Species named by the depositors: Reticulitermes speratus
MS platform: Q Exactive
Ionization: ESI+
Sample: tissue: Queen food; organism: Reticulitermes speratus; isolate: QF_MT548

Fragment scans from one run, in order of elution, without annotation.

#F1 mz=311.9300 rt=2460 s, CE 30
# m/z (Th)	I(rel)
91.055	100
149.024	89
98.985	55
176.875	52
106.951	38
204.796	37
212.900	37
183.065	34

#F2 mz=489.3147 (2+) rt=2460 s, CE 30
# m/z (Th)	I(rel)
89.061	100
133.086	65
122.925	27
91.590	24
177.112	22
91.596	22
87.045	15
670.386	14
141.942	13
960.950	13

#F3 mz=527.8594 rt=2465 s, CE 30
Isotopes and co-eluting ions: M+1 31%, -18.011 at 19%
# m/z (Th)	I(rel)
319.879	100
145.916	98
329.086	85
403.133	85
145.053	80
122.924	76
56.937	63

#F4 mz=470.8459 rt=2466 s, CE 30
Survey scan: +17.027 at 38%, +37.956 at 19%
# m/z (Th)	I(rel)
91.593	100
314.883	19
284.968	17
104.465	16
53.046	15
77.354	15
51.455	14
62.756	13

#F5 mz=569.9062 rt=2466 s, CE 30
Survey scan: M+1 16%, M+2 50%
# m/z (Th)	I(rel)
91.590	100
91.596	77
89.061	49
157.437	46
295.974	43
77.728	43
83.647	42
64.568	38
99.082	38
63.323	36

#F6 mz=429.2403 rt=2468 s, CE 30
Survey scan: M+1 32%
# m/z (Th)	I(rel)
122.925	100
124.924	60
347.028	59
366.251	58
294.129	48
295.101	47
272.966	43
325.052	42
304.921	41
93.865	39

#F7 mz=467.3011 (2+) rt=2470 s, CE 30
# m/z (Th)	I(rel)
89.060	100
133.087	91
91.591	45
102.068	24
177.112	21
782.918	14
648.628	13
457.915	13
199.125	12
388.311	12

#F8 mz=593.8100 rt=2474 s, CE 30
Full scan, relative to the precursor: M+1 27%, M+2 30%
# m/z (Th)	I(rel)
122.925	100
573.411	80
336.016	79
66.975	55
67.019	53
53.913	52

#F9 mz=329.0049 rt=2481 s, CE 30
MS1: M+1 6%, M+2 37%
# m/z (Th)	I(rel)
98.985	100
174.993	11
159.042	10
176.990	3
116.995	2

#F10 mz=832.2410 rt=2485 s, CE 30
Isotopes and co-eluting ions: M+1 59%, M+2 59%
# m/z (Th)	I(rel)
91.058	100
299.063	94
359.030	83
285.010	81
167.056	77
239.096	61
200.168	58
380.364	58
506.416	53
678.419	51

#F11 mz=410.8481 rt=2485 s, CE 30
# m/z (Th)	I(rel)
122.925	100
139.915	16
206.886	7
289.998	6

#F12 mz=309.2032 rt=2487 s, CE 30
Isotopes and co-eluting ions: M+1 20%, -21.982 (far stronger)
# m/z (Th)	I(rel)
149.024	100
309.205	99
122.925	69
101.060	63
139.914	51
90.977	49
306.197	37
137.923	35
195.969	34

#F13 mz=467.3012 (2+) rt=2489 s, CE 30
# m/z (Th)	I(rel)
89.061	100
133.087	68
91.593	38
177.112	24
612.275	14
87.045	12
719.589	12
193.350	12
294.301	11
321.864	10

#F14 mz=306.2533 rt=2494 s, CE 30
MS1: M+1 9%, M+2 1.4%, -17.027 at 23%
# m/z (Th)	I(rel)
111.117	100
112.121	81
69.071	36
70.074	18
113.124	8
200.173	8
199.170	3
71.050	3
201.175	2

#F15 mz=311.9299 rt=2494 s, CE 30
# m/z (Th)	I(rel)
106.951	100
91.055	91
149.024	78
251.047	63
176.876	51
98.985	35
64.930	31
62.981	31

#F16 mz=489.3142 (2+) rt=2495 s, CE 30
# m/z (Th)	I(rel)
89.060	100
133.086	77
91.593	70
430.796	37
122.925	32
340.798	30
177.112	20
80.055	19
87.045	17
390.809	16

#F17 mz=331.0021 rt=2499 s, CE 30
# m/z (Th)	I(rel)
98.985	100
176.990	10
223.064	7
159.042	6
283.256	4
63.012	4
307.840	4
54.946	3

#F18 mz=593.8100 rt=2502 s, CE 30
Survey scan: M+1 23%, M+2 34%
# m/z (Th)	I(rel)
91.591	100
122.925	59
359.711	50
404.518	46
62.732	43
91.596	41
139.115	40
59.757	39
95.701	35
53.362	35

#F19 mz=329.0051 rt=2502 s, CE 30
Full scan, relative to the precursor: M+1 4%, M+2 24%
# m/z (Th)	I(rel)
98.985	100
174.992	9
159.042	7
176.990	5
124.923	3
122.925	3

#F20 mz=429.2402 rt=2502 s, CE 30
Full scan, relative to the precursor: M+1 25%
# m/z (Th)	I(rel)
122.925	100
327.078	95
293.887	72
340.801	70
290.304	66
299.167	55
69.945	55

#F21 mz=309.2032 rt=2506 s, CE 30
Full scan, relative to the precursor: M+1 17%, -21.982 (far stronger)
# m/z (Th)	I(rel)
309.206	100
122.925	79
101.060	61
90.977	51
139.915	41
236.194	31
139.126	31
70.994	29

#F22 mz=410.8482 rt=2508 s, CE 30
# m/z (Th)	I(rel)
122.925	100
139.915	16
190.912	10
265.324	7
91.015	6
156.073	6
92.097	6
88.039	6

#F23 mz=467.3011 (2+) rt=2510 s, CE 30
# m/z (Th)	I(rel)
89.061	100
133.086	92
177.112	44
783.841	15
204.909	14
799.408	13
102.068	13
775.037	12
89.085	12
602.089	12

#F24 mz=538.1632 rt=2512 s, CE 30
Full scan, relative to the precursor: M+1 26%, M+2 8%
# m/z (Th)	I(rel)
299.061	100
300.063	97
301.061	67
167.056	66
223.064	35
91.058	24
417.034	22
225.043	18
416.037	18
168.057	14

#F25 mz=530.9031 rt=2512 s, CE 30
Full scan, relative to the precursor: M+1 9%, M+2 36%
# m/z (Th)	I(rel)
91.591	100
122.925	67
91.597	36
61.432	28
105.815	26
152.314	26
165.396	25
189.424	25
177.477	23
105.193	22

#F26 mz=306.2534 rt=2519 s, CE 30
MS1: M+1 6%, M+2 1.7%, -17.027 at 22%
# m/z (Th)	I(rel)
111.117	100
112.121	83
69.071	38
70.074	16
113.124	9
200.173	8
199.170	3
71.050	3
55.055	2

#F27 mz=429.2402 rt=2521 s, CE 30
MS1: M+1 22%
# m/z (Th)	I(rel)
91.591	100
122.925	43
177.336	33
124.924	28
399.368	27
82.218	27
128.294	25
96.707	25
92.609	24
71.292	22

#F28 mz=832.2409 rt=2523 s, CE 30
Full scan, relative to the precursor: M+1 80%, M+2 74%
# m/z (Th)	I(rel)
91.058	100
299.063	89
355.071	60
359.025	57
655.989	55
559.063	48
228.269	48
149.045	43
239.094	41
75.886	38

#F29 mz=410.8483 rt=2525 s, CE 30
# m/z (Th)	I(rel)
122.925	100
139.915	23
190.912	9
206.886	7
407.134	7
136.863	6

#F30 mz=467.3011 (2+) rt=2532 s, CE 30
# m/z (Th)	I(rel)
89.061	100
133.086	84
91.590	26
91.596	20
177.113	17
566.505	14
834.774	14
528.442	13
173.757	13
137.903	13
